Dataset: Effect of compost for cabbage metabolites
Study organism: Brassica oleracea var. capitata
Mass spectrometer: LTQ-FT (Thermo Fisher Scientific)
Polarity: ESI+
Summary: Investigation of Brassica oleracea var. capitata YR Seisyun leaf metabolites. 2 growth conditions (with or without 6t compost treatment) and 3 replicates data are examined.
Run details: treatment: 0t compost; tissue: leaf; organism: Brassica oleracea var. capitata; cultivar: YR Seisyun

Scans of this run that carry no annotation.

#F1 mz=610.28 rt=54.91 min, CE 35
strong (>30%): 397.29 448.23
medium (5-30%): 195.13 236.28 365.27 368.23 398.37 436.07 449.25 577.26 578.30
weak (<5%): 174.17 224.13 336.23 366.23 369.22 380.28 434.20 437.31 549.28 591.32 592.23

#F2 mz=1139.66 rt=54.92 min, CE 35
strong (>30%): 1081.56 1121.55
weak (<5%): 879.52 914.44 1010.66 1053.61 1082.45 1111.64

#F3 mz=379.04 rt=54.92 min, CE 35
strong (>30%): 310.01 310.96

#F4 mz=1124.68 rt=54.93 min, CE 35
strong (>30%): 1065.62 1066.64
medium (5-30%): 995.56 1105.86 1106.71
weak (<5%): 863.55 864.48 898.66 899.66 949.66 994.58 1037.73 1038.68 1062.77 1067.73 1095.67 1096.66

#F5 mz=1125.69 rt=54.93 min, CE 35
strong (>30%): 1066.66 1067.62
medium (5-30%): 995.65 1065.98 1106.65 1107.68
weak (<5%): 864.51 865.67 899.57 994.87 996.64 1038.68 1039.65 1062.78 1096.65 1097.61

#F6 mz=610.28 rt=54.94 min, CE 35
strong (>30%): 397.25 448.25
medium (5-30%): 195.13 236.18 365.24 368.23 398.27 436.09 449.24 577.27 578.30
weak (<5%): 174.09 192.19 224.28 348.21 366.25 369.28 434.23 437.27 549.31 591.24 592.25

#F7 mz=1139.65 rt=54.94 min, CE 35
strong (>30%): 1081.60 1121.61
medium (5-30%): 1080.95
weak (<5%): 879.57 1010.48 1053.54 1082.60 1111.63

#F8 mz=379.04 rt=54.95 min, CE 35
strong (>30%): 310.01 310.97

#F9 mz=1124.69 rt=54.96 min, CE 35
strong (>30%): 1065.63 1066.61
medium (5-30%): 994.57 995.56 1105.62 1106.61
weak (<5%): 863.54 864.53 899.53 949.68 1037.68 1038.64 1062.65 1067.56 1095.60 1096.69

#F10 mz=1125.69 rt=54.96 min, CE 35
strong (>30%): 1066.63 1067.67
medium (5-30%): 995.65 996.71 1106.65 1107.69
weak (<5%): 864.59 865.64 899.55 949.59 950.59 994.74 1038.68 1039.64 1062.64 1063.68 1068.51 1096.65 1097.67

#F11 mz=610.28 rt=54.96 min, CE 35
strong (>30%): 397.22 398.23 448.19 449.17
medium (5-30%): 195.08 236.17 365.19 366.26 368.12 436.18 577.28 578.37
weak (<5%): 174.17 192.16 224.17 348.18 369.28 434.15 437.28 549.38 591.76 592.41

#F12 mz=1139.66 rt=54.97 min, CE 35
strong (>30%): 1081.61 1121.62
medium (5-30%): 1080.95
weak (<5%): 914.47 1010.50 1053.68 1082.65 1111.63 1120.99

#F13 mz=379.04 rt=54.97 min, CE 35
strong (>30%): 310.98
medium (5-30%): 310.02

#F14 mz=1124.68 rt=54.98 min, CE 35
strong (>30%): 1065.65 1066.61
medium (5-30%): 994.58 995.56 1105.71 1106.63
weak (<5%): 863.42 864.36 881.62 898.43 899.57 948.80 1037.59 1038.59 1061.73 1067.62 1095.62 1096.75

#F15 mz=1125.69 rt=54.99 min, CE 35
strong (>30%): 1066.61 1067.61
medium (5-30%): 995.60 996.59 1106.65 1107.65
weak (<5%): 864.58 865.61 899.42 900.52 994.67 1038.54 1039.73 1062.75 1096.69 1097.73

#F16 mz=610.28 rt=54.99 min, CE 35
strong (>30%): 397.25 398.24 448.19
medium (5-30%): 195.11 236.17 365.21 368.25 436.13 449.30 577.29 578.38
weak (<5%): 174.23 224.27 366.19 369.32 404.29 413.19 434.18 437.14 549.29 591.14 592.38

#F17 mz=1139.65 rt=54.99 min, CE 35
strong (>30%): 1081.60 1121.57
medium (5-30%): 1080.97
weak (<5%): 879.44 914.49 1010.55 1053.60 1082.56 1111.12 1111.76

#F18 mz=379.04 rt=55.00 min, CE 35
strong (>30%): 310.04 310.98

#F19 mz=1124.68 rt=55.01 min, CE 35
strong (>30%): 1065.69 1066.64
medium (5-30%): 994.63 995.60 1105.67 1106.65
weak (<5%): 863.50 864.45 898.55 899.47 1037.60 1038.68 1061.59 1062.77 1067.64 1095.61 1096.64

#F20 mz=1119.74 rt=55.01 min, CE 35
strong (>30%): 666.62 676.35 1032.78 1101.48 1102.49

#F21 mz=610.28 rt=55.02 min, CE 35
strong (>30%): 397.27 398.37 448.23 449.26
medium (5-30%): 195.10 236.12 365.29 366.32 368.15 436.21 577.27 578.38
weak (<5%): 174.14 196.06 224.25 348.35 369.23 413.19 434.24 437.28 591.55 592.29

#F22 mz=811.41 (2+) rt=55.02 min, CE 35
strong (>30%): 680.06 736.63
medium (5-30%): 666.10 680.90 722.35 723.03 728.13 737.44 787.89 788.56 793.25 801.76 1065.53 1164.53 1165.58 1221.54
weak (<5%): 666.94 793.94 994.40 995.51 1066.51 1222.49

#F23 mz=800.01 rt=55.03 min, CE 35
strong (>30%): 654.74 661.36 686.06 782.83
medium (5-30%): 344.30 437.27 545.07 568.41 573.42 606.24 609.52 668.38 686.75 725.39 740.40 744.46 756.46 768.58 771.08 778.51 781.17 791.40

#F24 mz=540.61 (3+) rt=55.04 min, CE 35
strong (>30%): 491.47 736.32
medium (5-30%): 467.29 497.73 498.34 504.73 509.96 583.16 737.03
weak (<5%): 227.39 362.25 405.04 457.14 512.29 523.35 529.76 626.51 679.78 738.51 978.38 994.43 1066.31

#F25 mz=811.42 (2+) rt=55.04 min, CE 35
strong (>30%): 680.15 736.70
medium (5-30%): 666.50 680.89 722.74 723.54 737.45 787.88 788.61 794.07 1065.44 1066.49 1164.51 1165.54 1221.67 1222.60
weak (<5%): 665.75 728.58 793.29 802.08 995.49 1166.57

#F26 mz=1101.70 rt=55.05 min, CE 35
strong (>30%): 665.34
medium (5-30%): 339.09 485.23 486.30 504.32 607.23 647.29 891.47 970.59 1043.50 1083.66
weak (<5%): 391.36 536.32 598.24 619.33 632.29 637.30 834.00 859.44 892.42 988.49 1073.54

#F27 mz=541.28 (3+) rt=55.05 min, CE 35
strong (>30%): 736.71
medium (5-30%): 491.44 509.71
weak (<5%): 474.80 497.67 498.37 525.21 525.85 626.25 679.73 680.43 728.23 1065.62

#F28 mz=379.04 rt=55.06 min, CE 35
strong (>30%): 310.00 310.99

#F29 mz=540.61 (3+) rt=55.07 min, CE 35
strong (>30%): 532.31 736.94
medium (5-30%): 308.59 407.14 409.49 421.42 456.30 462.05 486.42 489.91 523.45 531.26 588.60 626.15 1065.57 1137.53
weak (<5%): 625.26 790.50

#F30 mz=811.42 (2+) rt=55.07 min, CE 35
strong (>30%): 680.58 736.64
medium (5-30%): 666.19 679.81 722.75 737.50 788.15 793.56 1065.54 1164.56 1165.57 1221.58
weak (<5%): 308.21 438.94 666.92 727.74 789.08 801.87 994.37 1066.45 1166.53 1222.60

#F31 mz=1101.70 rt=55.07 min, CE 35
strong (>30%): 665.23
medium (5-30%): 339.22 485.26 486.30 607.33 647.31 891.44 892.42 1043.36 1083.58
weak (<5%): 372.30 391.32 504.36 514.35 536.33 598.27 619.17 632.32 745.28 875.33 970.42 988.44

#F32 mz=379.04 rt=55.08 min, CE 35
strong (>30%): 310.04 310.96

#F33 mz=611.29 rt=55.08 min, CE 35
strong (>30%): 397.22 398.27 448.25 449.28 578.18
medium (5-30%): 195.12 196.19 236.11 365.34 366.32 368.25 369.22 399.38 436.16 437.14 450.24 579.33
weak (<5%): 174.18 237.17 367.30 435.33 593.26

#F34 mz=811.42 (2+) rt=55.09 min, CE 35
strong (>30%): 680.18 736.68
medium (5-30%): 666.20 666.91 680.98 722.69 728.48 737.46 788.16 788.93 793.53 1065.51 1066.45 1164.50 1165.56 1221.66 1222.65
weak (<5%): 723.37 727.74 794.46 801.76 1166.53

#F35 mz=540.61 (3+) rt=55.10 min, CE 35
strong (>30%): 252.33 309.10 449.01 461.89 482.31 512.00 525.73 528.98 920.40
medium (5-30%): 241.31 454.94 464.53 505.02 505.85 617.88 739.02 809.41

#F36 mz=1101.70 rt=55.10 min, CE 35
strong (>30%): 665.25
medium (5-30%): 485.29 607.22 647.24 891.47 970.59 1043.47 1083.65
weak (<5%): 339.32 391.21 486.18 504.29 514.26 536.37 598.25 632.26 745.37 833.96 859.35 892.40 988.41 1073.33

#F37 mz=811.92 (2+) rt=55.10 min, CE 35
strong (>30%): 680.42 736.87 737.57
medium (5-30%): 666.29 666.97 681.43 722.84 723.50 728.22 788.55 793.67 802.55 1066.48 1164.57 1165.55 1166.57 1222.59
weak (<5%): 789.50 994.47 1065.43 1221.68 1223.64

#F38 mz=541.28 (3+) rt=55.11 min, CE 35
strong (>30%): 736.72
medium (5-30%): 491.56 509.83 525.81 680.19 737.39
weak (<5%): 453.92 456.28 474.82 482.17 497.95 582.91 626.34 728.32

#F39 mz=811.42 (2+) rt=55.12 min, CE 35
strong (>30%): 680.51 737.12
medium (5-30%): 666.25 679.89 722.87 736.41 788.46 793.60 802.10 1066.53 1164.54 1165.53 1166.47 1222.59
weak (<5%): 667.05 681.39 723.54 727.79 994.43 995.59 1065.49 1221.74

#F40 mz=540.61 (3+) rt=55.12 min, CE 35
strong (>30%): 736.56
medium (5-30%): 398.35 442.37 467.10 483.32 528.57 727.80 808.75
weak (<5%): 440.43 445.38

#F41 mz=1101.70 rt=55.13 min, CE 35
strong (>30%): 665.22
medium (5-30%): 339.22 485.28 486.25 607.35 647.28 891.40 892.45 1043.33 1083.58
weak (<5%): 357.27 372.21 391.25 504.30 514.38 598.35 632.36 745.33 834.43 859.36 970.45 988.47

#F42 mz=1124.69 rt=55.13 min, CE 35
strong (>30%): 1065.65 1066.67
medium (5-30%): 995.67 1105.67 1106.66
weak (<5%): 863.66 864.57 898.54 899.63 994.54 1038.53 1062.68 1067.67 1095.65 1096.74 1107.82

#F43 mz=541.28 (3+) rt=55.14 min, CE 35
strong (>30%): 736.75
medium (5-30%): 491.54 498.05 509.85 525.89 737.44
weak (<5%): 454.08 456.11 482.17 484.09 529.54 583.22 626.31 680.06 680.91 808.59

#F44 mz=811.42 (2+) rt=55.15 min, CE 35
strong (>30%): 680.11 736.62
medium (5-30%): 665.72 666.64 680.96 722.71 728.25 737.46 788.13 789.03 793.16 1065.42 1066.47 1164.55 1165.57 1221.61 1222.67
weak (<5%): 308.15 793.80 801.85 994.46 1166.65

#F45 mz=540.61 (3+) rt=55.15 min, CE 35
strong (>30%): 736.42
medium (5-30%): 475.05 482.43 491.35 509.51 513.50 524.85 525.84 574.28 737.14
weak (<5%): 314.03 385.25 396.28 466.87 471.55 512.14 519.72 612.96 642.51 682.41 994.62 1193.60

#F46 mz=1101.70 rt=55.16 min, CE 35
strong (>30%): 665.24 1083.57
medium (5-30%): 485.34 486.30 607.22 647.35 891.39 892.41 1043.41
weak (<5%): 339.23 357.26 391.29 504.16 514.20 598.33 632.47 745.31 834.38 875.07 970.54 988.29 1073.27

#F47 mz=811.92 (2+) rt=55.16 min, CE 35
strong (>30%): 680.61 736.97
medium (5-30%): 666.27 667.01 679.87 722.82 737.91 788.54 793.73 802.21 1066.51 1164.56 1165.53 1166.53 1222.60
weak (<5%): 723.59 728.23 794.55 995.48 1065.65 1067.53 1221.60

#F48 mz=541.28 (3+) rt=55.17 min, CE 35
strong (>30%): 736.82
medium (5-30%): 491.57 509.82 526.00 680.10 737.44
weak (<5%): 456.07 482.22 483.66 498.04 506.05 611.53 626.18 680.77 722.55 809.50 1222.50

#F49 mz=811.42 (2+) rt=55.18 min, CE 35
strong (>30%): 679.94 680.59 736.36 737.03
medium (5-30%): 666.14 722.71 727.95 787.84 788.63 793.26 794.08 801.81 1065.46 1066.52 1164.51 1165.53 1221.58 1222.53
weak (<5%): 666.90 994.34 995.34 1166.56

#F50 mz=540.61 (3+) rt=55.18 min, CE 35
strong (>30%): 736.45
medium (5-30%): 531.64 582.82 627.30 671.41
weak (<5%): 179.37 491.64 523.52 1038.91

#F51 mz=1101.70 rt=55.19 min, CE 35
strong (>30%): 665.22
medium (5-30%): 339.25 485.30 486.24 504.31 607.30 647.37 891.26 892.39 970.39 1043.45 1083.73
weak (<5%): 391.32 514.33 632.34 745.40 834.40 859.41 873.70 988.47 1073.55 1083.11

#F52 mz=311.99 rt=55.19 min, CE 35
strong (>30%): 246.03 248.06 269.98 284.08
medium (5-30%): 177.08 204.07 206.00 209.22 210.15 211.04 247.12 283.24
weak (<5%): 178.81 182.09 203.41 205.11 208.18 218.17 227.04 242.03 244.02 249.15

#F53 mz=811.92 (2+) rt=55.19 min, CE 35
strong (>30%): 680.46 736.78 737.46
medium (5-30%): 666.55 681.38 723.03 728.16 788.57 789.60 793.92 802.19 1065.50 1066.53 1164.53 1165.54 1166.58 1222.57 1223.61
weak (<5%): 665.87 995.51 1067.38 1167.58

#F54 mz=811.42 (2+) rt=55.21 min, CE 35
strong (>30%): 680.35 737.00
medium (5-30%): 666.26 679.74 681.12 722.75 736.29 788.21 789.22 793.85 1065.47 1066.42 1164.56 1165.56 1222.65
weak (<5%): 737.98 793.02 802.01 994.49 995.39 1166.64 1221.69

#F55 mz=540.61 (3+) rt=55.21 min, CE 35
strong (>30%): 467.37 478.50 489.88 524.49 736.25 1164.65
medium (5-30%): 299.19 441.04 449.64 456.30 568.73 642.35 680.24

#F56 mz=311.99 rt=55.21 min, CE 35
strong (>30%): 246.05 248.07 269.91 284.03
medium (5-30%): 177.05 203.95 206.01 211.19 247.07 283.25
weak (<5%): 179.03 180.14 182.13 208.10 209.10 210.13 218.10 227.06 242.03 244.04 245.14 249.14

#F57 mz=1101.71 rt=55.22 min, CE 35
strong (>30%): 665.29 1083.61
medium (5-30%): 339.29 485.25 486.22 607.39 647.39 891.48 892.49 970.39 1043.41
weak (<5%): 372.25 391.28 504.28 514.26 598.47 619.46 632.28 730.50 745.39 875.38 988.41

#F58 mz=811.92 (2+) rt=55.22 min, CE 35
strong (>30%): 680.25 736.78 737.57
medium (5-30%): 666.28 667.03 681.05 723.04 728.03 788.56 793.78 802.28 1065.47 1066.49 1164.53 1165.55 1166.56 1222.60 1223.59
weak (<5%): 728.80 789.47 995.44 1221.65

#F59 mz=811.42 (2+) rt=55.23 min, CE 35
strong (>30%): 680.45 736.68
medium (5-30%): 666.09 679.81 722.68 728.00 737.44 788.19 793.17 1065.42 1066.46 1164.49 1165.60 1222.57
weak (<5%): 666.97 723.52 788.96 794.01 801.59 994.39 1166.63 1221.57

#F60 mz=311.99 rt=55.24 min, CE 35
strong (>30%): 245.97 248.03 269.91 283.99
medium (5-30%): 177.03 204.09 206.01 210.14 211.16 247.10 283.00
weak (<5%): 178.10 179.02 182.17 205.20 208.09 209.05 227.03 242.00 249.02 269.02 282.15
